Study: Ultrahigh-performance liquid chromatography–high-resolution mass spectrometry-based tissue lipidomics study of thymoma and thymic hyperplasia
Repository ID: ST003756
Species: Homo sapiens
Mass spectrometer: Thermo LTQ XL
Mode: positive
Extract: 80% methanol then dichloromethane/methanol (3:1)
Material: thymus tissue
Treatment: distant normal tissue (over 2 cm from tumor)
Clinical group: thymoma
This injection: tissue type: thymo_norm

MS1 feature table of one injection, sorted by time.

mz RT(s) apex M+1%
102.369 951 1.1e4 -
897.691 951 4.8e3 68
877.766 951 3.7e3 -
948.338 952 1.7e4 85
802.688 952 1.1e4 -
1179.823 952 9.0e3 66
112.050 952 4.9e3 -
696.647 952 4.8e3 48
1030.801 952 4.7e3 -
892.793 953 4.0e4 63
942.750 953 2.5e4 61
1082.323 953 2.4e4 73
866.777 953 1.7e4 -
117.146 953 5.9e3 -
1106.303 953 4.5e3 78
429.390 953 4.4e3 -
852.761 953 4.3e3 -
992.770 953 3.4e3 -
275.277 953 3.4e3 -
694.667 953 3.4e3 -
946.840 954 1.8e4 68
743.613 954 1.5e4 54
717.598 954 8.0e3 41
104.114 954 7.4e3 -
870.740 954 4.6e3 75
759.588 954 4.0e3 -
920.824 955 3.4e4 50
861.871 955 6.5e3 43
281.117 955 3.4e3 -
103.122 957 4.2e4 -
811.617 957 5.9e3 61
102.125 957 5.8e3 -
842.701 957 5.0e3 -
897.747 957 3.5e3 -
769.628 958 2.0e4 48
785.602 958 8.4e3 43
962.835 958 7.4e3 -
936.821 958 5.9e3 46
765.658 958 3.9e3 -
835.716 958 3.5e3 -
795.643 959 1.3e4 48
874.782 959 3.9e3 -
618.318 959 3.2e3 -
604.599 960 3.3e3 -
821.659 961 3.0e4 42
837.633 961 1.3e4 49
196.746 961 8.9e3 -
868.713 961 6.0e3 -
856.719 961 5.7e3 -
860.730 961 5.2e3 62
228.989 961 4.7e3 -
855.724 961 4.7e3 -
880.735 961 4.5e3 -
198.638 962 4.8e3 -
873.771 962 4.5e3 -
176.106 962 3.6e3 -
918.752 963 7.1e4 59
792.685 963 8.3e3 -
867.781 963 7.1e3 -
840.704 964 2.3e4 52
972.854 964 3.5e3 -
882.735 964 3.3e3 -
847.675 965 1.5e4 43
196.743 965 8.3e3 -
678.673 965 6.6e3 -
854.721 965 5.9e3 -
863.649 965 5.5e3 69
923.704 965 5.1e3 -
906.809 965 3.7e3 -
726.657 966 2.0e4 44
889.665 966 7.4e3 59
752.674 967 8.2e4 35
873.691 967 1.3e4 71
758.634 967 3.4e3 -
842.766 967 3.2e3 -
880.715 968 3.0e4 64
908.746 968 2.0e4 49
228.149 968 7.0e3 -
378.999 968 6.3e3 -
782.710 968 4.4e3 -
679.677 968 3.4e3 -
102.533 969 6.4e4 -
899.706 969 4.5e4 58
102.645 969 3.9e4 -
915.680 969 2.2e4 65
1023.359 969 1.5e4 59
1022.357 969 1.3e4 -
950.813 969 1.1e4 52
895.714 969 8.3e3 -
868.787 969 4.5e3 -
857.722 969 3.8e3 -
223.691 969 3.8e3 -
740.707 969 3.6e3 -
972.798 970 7.5e4 57
104.976 970 1.3e4 -
949.721 970 6.9e3 45
834.742 970 4.4e3 -
1156.342 971 1.5e4 112
776.745 971 5.5e3 -
166.086 971 4.7e3 -
413.264 971 3.5e3 -
806.721 972 5.5e4 53
158.964 972 7.5e3 -
1058.832 972 7.5e3 66
710.662 972 4.3e3 -
180.101 972 4.1e3 -
912.762 972 3.9e3 -
614.569 972 3.3e3 -
402.393 972 3.2e3 -
680.690 972 3.2e3 -
221.060 973 4.1e4 -
830.720 973 3.1e4 55
858.752 973 1.6e4 48
250.971 973 5.9e3 -
968.766 973 4.6e3 -
882.735 973 3.9e3 -
783.644 973 3.8e3 -
804.705 974 6.1e4 44
832.736 974 3.2e4 -
802.761 974 1.3e4 74
922.842 974 9.6e3 63
847.819 974 7.3e3 61
301.140 974 3.7e3 -
146.080 974 3.6e3 -
907.757 974 3.3e3 -
884.767 975 1.7e4 -
948.854 975 8.9e3 70
886.772 975 4.5e3 -
632.631 975 4.1e3 -
910.782 976 1.1e4 58
856.736 977 3.6e4 55
974.813 977 3.3e4 52
882.751 977 2.6e4 61
745.629 977 8.1e3 -
787.620 977 5.3e3 -
724.678 977 5.0e3 -
906.751 977 4.8e3 -
698.663 977 3.9e3 -
131.117 977 3.6e3 -
771.644 978 1.9e4 49
925.722 978 5.8e3 58
769.692 978 4.7e3 -
797.661 979 2.9e4 52
813.634 979 1.0e4 -
932.766 979 4.3e3 -
112.050 979 3.9e3 -
837.734 979 3.6e3 -
823.675 980 4.2e4 57
839.649 980 1.6e4 46
102.309 980 1.3e4 -
950.803 980 1.1e4 21
114.054 980 3.5e3 -
196.743 981 1.4e4 -
846.713 981 1.1e4 -
819.752 981 1.0e4 -
795.708 981 9.8e3 -
846.793 981 8.6e3 -
793.676 981 7.7e3 -
158.117 981 7.7e3 -
171.185 981 6.8e3 -
970.782 981 6.8e3 50
766.664 981 5.0e3 -
204.683 981 4.5e3 -
865.665 982 1.4e4 58
849.776 982 7.0e3 -
300.201 982 3.9e3 -
211.438 982 3.4e3 -
849.691 982 4.0e4 46
211.187 982 5.7e3 -
876.798 982 5.4e3 -
884.749 983 8.1e3 45
748.716 983 5.2e3 -
1073.345 983 5.0e3 -
218.138 984 7.6e3 -
981.864 984 5.2e3 -
879.741 984 5.0e3 -
827.709 984 4.7e3 -
844.830 984 4.6e3 -
275.277 984 3.4e3 -
875.707 985 5.0e4 56
917.695 985 4.0e4 59
1068.344 985 3.7e4 93
952.829 985 2.1e4 61
196.748 985 2.0e4 -
224.195 985 1.5e4 28
844.703 985 1.4e4 -
925.831 985 1.1e4 -
224.446 985 8.4e3 -
938.815 985 7.8e3 90
937.790 985 7.4e3 -
941.798 985 7.1e3 -
864.767 985 4.8e3 -
198.643 985 4.5e3 -
712.679 985 4.4e3 -
196.827 985 3.8e3 -
897.731 986 3.3e4 56
871.791 986 2.0e4 -
871.718 986 1.8e4 -
908.766 986 1.6e4 -
102.980 986 1.4e4 -
897.666 986 1.1e4 -
871.824 986 9.5e3 -
198.629 986 9.3e3 -
217.691 986 7.9e3 -
429.377 986 7.7e3 -
1096.375 986 7.6e3 93
618.302 986 7.2e3 -
966.094 986 6.4e3 -
217.942 986 6.0e3 -
912.775 986 5.7e3 -
315.462 986 5.6e3 -
241.525 986 4.9e3 -
198.622 986 3.5e3 -
881.751 986 3.4e3 -
896.681 987 1.8e4 68
196.746 987 1.8e4 -
273.493 987 1.5e4 -
934.781 987 1.2e4 69
198.626 987 8.2e3 -
724.716 987 8.0e3 -
897.675 987 7.9e3 -
231.116 987 7.9e3 -
724.682 987 4.6e3 -
598.574 987 4.4e3 -
196.666 987 4.1e3 -
464.372 987 3.8e3 -
974.813 988 6.5e4 66
102.309 988 4.0e4 -
105.200 988 2.7e4 -
891.680 988 2.0e4 83
102.421 988 1.9e4 -
105.311 988 1.3e4 -
972.797 988 1.1e4 -
870.834 988 1.1e4 72
940.792 988 6.1e3 -
853.723 988 5.6e3 64
938.788 988 5.1e3 -
758.219 988 3.4e3 -
810.742 989 9.2e3 -
909.769 989 8.6e3 59
937.803 989 7.9e3 -
925.728 989 7.7e3 -
784.727 989 6.3e3 -
838.748 989 5.0e3 -
915.778 989 4.1e3 -
952.741 989 3.8e3 -
953.798 989 3.5e3 -
227.164 989 3.4e3 -
244.190 989 3.4e3 -
550.626 989 3.2e3 -
754.690 990 5.9e4 44
925.715 990 5.9e3 -
205.074 990 4.3e3 -
236.112 990 4.0e3 -
750.695 990 3.2e3 -
804.777 991 1.7e4 62
778.762 991 7.5e3 69
849.835 991 7.3e3 81
785.660 991 6.1e3 -
896.857 991 5.0e3 -
228.989 991 4.8e3 -
228.196 991 4.6e3 -
838.694 991 4.4e3 -
1000.831 991 3.7e3 -
338.341 991 3.7e3 -
852.799 991 3.4e3 -
205.085 992 1.4e4 -
738.694 992 4.8e3 -
416.372 992 4.3e3 -
544.456 992 3.9e3 -
624.625 992 3.5e3 -
128.070 992 3.4e3 -
393.290 992 3.4e3 -
437.343 993 8.5e3 -
863.707 993 7.7e3 59
811.675 993 6.9e3 -
924.759 993 4.4e3 -
112.050 993 4.1e3 -
912.799 994 7.7e4 51
976.829 994 7.5e4 59
105.424 994 1.8e4 -
144.065 994 9.4e3 -
889.723 994 5.3e3 70
388.340 994 3.5e3 -
312.016 994 3.5e3 -
102.533 995 5.4e4 -
102.645 995 3.1e4 -
105.648 995 1.7e4 -
911.785 995 9.8e3 -
105.535 995 7.5e3 -
953.753 995 4.2e3 83
708.721 995 3.6e3 -
927.737 996 1.5e4 66
943.712 996 7.1e3 68
808.721 997 1.2e4 -
841.667 997 7.6e3 78
158.964 997 6.8e3 -
112.075 997 4.8e3 -
837.773 997 3.5e3 -
1142.363 998 1.7e4 113
799.676 998 1.6e4 65
798.744 998 6.8e3 -
100.075 998 3.8e3 -
318.942 998 3.6e3 -
825.692 999 2.9e4 52
867.682 999 1.8e4 39
903.816 1000 2.6e4 -
847.786 1001 3.9e4 41
211.691 1001 1.5e4 -
851.778 1001 1.2e4 -
388.392 1001 1.0e4 -
211.942 1001 9.0e3 -
205.187 1001 7.5e3 -
872.696 1001 6.7e4 43
872.856 1001 5.9e4 61
873.724 1001 5.7e4 42
898.707 1001 5.5e4 71
898.855 1001 5.4e4 -
898.876 1001 5.1e4 61
851.707 1001 4.2e4 64
196.747 1001 3.5e4 -
847.715 1001 2.7e4 -
899.023 1001 9.5e3 -
823.744 1002 5.3e4 -
196.744 1002 3.8e4 -
919.710 1002 3.5e4 58
929.838 1002 3.0e4 -
873.887 1002 2.3e4 -
846.699 1002 2.2e4 49
846.818 1002 1.9e4 60
966.092 1002 1.4e4 -
872.515 1002 1.1e4 140
899.610 1002 1.0e4 -
926.860 1002 1.0e4 -
315.461 1002 9.9e3 -
820.689 1002 9.1e3 -
882.754 1002 8.9e3 -
151.061 1002 7.6e3 -
865.766 1002 7.3e3 -
190.837 1002 4.7e3 -
218.195 1003 4.0e4 21
283.741 1003 3.7e4 -
224.699 1003 3.2e4 32
273.493 1003 3.2e4 -
954.846 1003 2.8e4 80
198.630 1003 2.4e4 -
218.446 1003 2.1e4 -
794.511 1003 1.9e4 -
224.949 1003 1.9e4 -
429.376 1003 1.8e4 -
850.758 1003 1.7e4 -
873.660 1003 1.6e4 -
198.626 1003 1.4e4 -
618.300 1003 1.4e4 -
916.791 1003 1.4e4 -
241.525 1003 1.3e4 -
873.621 1003 1.1e4 -
221.411 1003 1.1e4 -
218.320 1003 9.1e3 -
1142.248 1003 8.9e3 -
196.663 1003 8.7e3 -
198.623 1003 7.4e3 -
838.732 1003 6.8e3 -
876.776 1004 7.4e4 -
893.696 1004 4.6e4 55
198.633 1004 3.1e4 -
196.741 1004 2.9e4 -
794.521 1004 2.5e4 -
855.742 1004 2.1e4 -
936.797 1004 1.8e4 50
956.862 1004 1.5e4 51
873.049 1004 1.3e4 -
196.824 1004 9.4e3 -
190.835 1004 8.9e3 -
901.925 1004 8.3e3 -
982.876 1004 8.2e3 -
198.620 1004 6.4e3 -
154.577 1004 5.9e3 -
903.736 1005 8.0e4 59
103.092 1005 6.8e4 -
899.882 1005 2.6e4 60
198.635 1005 2.5e4 -
910.781 1005 1.9e4 73
794.528 1005 1.7e4 -
942.809 1005 1.4e4 33
913.791 1005 1.3e4 -
921.716 1005 1.3e4 -
196.664 1005 6.9e3 -
873.063 1005 6.1e3 -
976.829 1006 2.6e4 72
102.533 1006 1.9e4 -
198.638 1006 1.4e4 -
821.766 1006 1.1e4 -
898.596 1006 1.1e4 -
359.370 1006 6.8e3 -
113.070 1007 6.5e3 -
171.185 1007 6.0e3 -
223.148 1007 5.9e3 -
114.065 1008 7.1e3 -
942.837 1008 5.5e3 -
